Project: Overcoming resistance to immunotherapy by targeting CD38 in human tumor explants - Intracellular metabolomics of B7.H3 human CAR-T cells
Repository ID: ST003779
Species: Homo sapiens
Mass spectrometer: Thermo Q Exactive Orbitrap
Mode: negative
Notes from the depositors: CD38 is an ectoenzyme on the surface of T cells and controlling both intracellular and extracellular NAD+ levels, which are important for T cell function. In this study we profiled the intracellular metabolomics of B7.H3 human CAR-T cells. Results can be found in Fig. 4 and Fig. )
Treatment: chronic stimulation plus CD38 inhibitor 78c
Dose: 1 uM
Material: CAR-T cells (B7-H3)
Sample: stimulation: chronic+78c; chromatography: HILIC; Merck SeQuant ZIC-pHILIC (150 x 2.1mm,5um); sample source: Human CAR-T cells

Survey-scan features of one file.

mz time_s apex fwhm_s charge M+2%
134.049 592 1.4e6 7 - -
409.098 592 1.0e6 19 1 -
305.051 592 9.0e5 45 - -
337.062 592 8.0e5 9 - -
107.066 592 7.3e5 9 - -
329.111 592 6.6e5 8 - -
181.061 592 4.8e5 15 - -
151.056 592 4.2e5 9 - -
211.072 592 4.2e5 10 - -
184.001 592 4.0e5 12 - -
250.019 592 3.5e5 14 - -
359.043 592 2.8e5 15 - -
163.051 592 2.5e5 15 - -
293.098 592 2.4e5 14 - -
262.056 592 2.3e5 15 - -
338.073 592 2.2e5 7 - -
331.055 592 2.2e5 8 - -
232.046 592 2.1e5 22 - -
232.082 592 1.9e5 7 - -
282.993 592 1.9e5 39 - -
198.040 592 1.9e5 45 - -
343.076 592 1.9e5 7 - -
360.970 592 1.7e5 31 - -
218.066 592 1.7e5 12 - -
332.060 592 1.7e5 13 - -
275.040 593 1.4e6 29 1 -
130.051 593 1.3e6 10 - -
290.051 593 8.3e5 10 - -
159.041 593 5.1e5 28 - -
321.094 593 4.9e5 10 - -
78.959 593 4.7e5 16 - -
122.985 593 3.5e5 13 - -
320.011 593 2.8e5 13 - -
125.900 593 2.2e5 17 - -
212.056 593 2.2e5 41 - -
331.046 593 2.2e5 14 - -
112.040 593 1.9e5 14 - -
397.988 593 1.8e5 10 - -
520.128 593 1.8e5 8 - -
351.093 594 4.9e5 13 - -
146.050 594 4.0e5 13 - -
230.078 594 3.5e5 12 - -
156.030 594 2.6e5 15 - -
174.048 594 2.0e5 7 - -
342.960 594 2.0e5 30 - -
360.055 594 1.7e5 15 - -
327.046 595 1.0e6 15 1 10
162.040 595 5.1e5 30 - -
216.051 595 4.4e5 15 - -
123.056 595 2.0e5 38 - -
387.056 595 1.8e5 39 - -
189.040 596 6.3e5 12 - -
265.056 596 4.4e5 25 - -
288.949 596 3.8e5 32 - -
225.051 596 2.3e5 16 - -
182.009 596 2.0e5 10 - -
230.066 596 2.0e5 23 - -
301.065 598 4.9e5 7 - -
300.049 598 2.8e5 12 - -
480.183 598 2.7e5 12 - -
267.071 598 1.9e5 12 - -
274.056 599 3.8e5 16 - -
335.062 600 3.3e5 19 - -
210.972 600 2.9e5 27 - -
154.012 601 7.4e5 9 - -
287.049 601 4.3e5 7 - -
188.067 601 3.7e5 15 - -
92.047 601 2.1e5 10 - -
159.022 602 3.8e5 9 - -
292.059 602 3.0e5 6 - -
334.125 602 2.8e5 12 - -
136.037 602 2.8e5 12 - -
170.997 602 1.8e5 36 - -
194.905 602 1.8e5 24 - -
88.040 603 5.5e5 12 - -
212.020 603 4.7e5 12 - -
304.043 603 2.0e5 6 - -
213.001 603 1.9e5 13 - -
326.961 605 4.0e5 10 - -
212.962 605 3.0e5 10 - -
193.061 605 2.4e5 13 - -
477.068 605 2.4e5 16 - -
317.027 605 2.2e5 9 - -
273.072 605 2.0e5 31 - -
326.025 605 2.0e5 7 - -
324.086 605 1.9e5 8 - -
386.978 605 1.8e5 7 - -
102.019 606 4.7e5 29 - -
343.020 606 4.5e5 7 - -
283.066 606 2.9e5 34 - -
459.007 606 2.7e5 21 - -
320.080 606 2.2e5 21 - -
332.038 606 2.0e5 8 - -
274.979 606 2.0e5 8 - -
365.001 606 1.7e5 8 - -
259.056 607 1.1e6 12 1 -
247.093 607 9.6e5 13 1 -
336.070 607 7.5e5 8 - -
248.983 607 7.0e5 10 - -
192.988 607 4.8e5 10 - -
